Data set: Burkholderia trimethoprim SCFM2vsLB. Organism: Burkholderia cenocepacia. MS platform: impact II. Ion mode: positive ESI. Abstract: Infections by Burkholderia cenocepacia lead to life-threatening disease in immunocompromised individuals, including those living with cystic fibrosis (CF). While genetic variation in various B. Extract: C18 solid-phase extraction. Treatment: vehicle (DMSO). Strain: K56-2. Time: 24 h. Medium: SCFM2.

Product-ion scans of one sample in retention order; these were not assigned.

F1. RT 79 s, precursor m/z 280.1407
164.0935[100]
147.0920[25]
280.1414[13]

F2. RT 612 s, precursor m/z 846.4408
437.1935[100]
119.0856[48]
415.2107[29]
135.0805[18]
432.2379[14]
281.1380[7]

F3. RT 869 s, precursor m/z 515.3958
112.0283[100]
350.2579[50]
231.1431[28]
121.0332[12]
515.3938[11]
85.1016[4]

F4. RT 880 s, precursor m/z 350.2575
131.0017[100]
350.2579[90]
295.1945[62]
313.2057[57]
112.0283[39]
331.2156[30]
85.1015[9]

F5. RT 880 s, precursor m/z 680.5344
353.2662[100]
350.2580[56]
515.3958[23]
231.1429[10]

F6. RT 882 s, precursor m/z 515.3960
350.2583[100]
231.1434[40]
515.3956[34]
112.0281[30]
223.0491[26]
295.1944[21]
387.2425[18]
313.2047[15]
131.0020[13]
331.2156[10]
85.1012[6]
240.1473[5]

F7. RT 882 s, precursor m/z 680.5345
353.2663[100]
350.2582[56]
515.3960[24]
354.2700[15]
231.1433[10]

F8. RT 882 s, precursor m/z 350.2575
350.2579[100]
131.0019[76]
295.1950[48]
313.2059[44]
112.0282[42]
331.2161[24]
149.0119[18]
231.1438[13]
85.1013[12]
95.0856[10]
81.0701[5]

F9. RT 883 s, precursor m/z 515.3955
350.2585[100]
231.1435[48]
112.0284[39]
515.3969[36]
223.0496[29]
387.2430[24]
295.1947[22]
313.2066[17]
131.0017[16]
331.2163[12]
95.0855[9]
240.1496[6]

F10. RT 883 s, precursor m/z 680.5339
353.2666[100]
350.2583[56]
515.3961[22]
231.1438[10]

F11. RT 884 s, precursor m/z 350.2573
350.2578[100]
131.0017[84]
295.1955[59]
313.2062[46]
331.2166[35]
112.0281[34]
95.0855[13]
81.0700[7]

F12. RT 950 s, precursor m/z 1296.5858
659.2871[100]
1296.5859[46]
660.2905[38]
977.9368[16]
637.3058[6]
1293.5948[6]
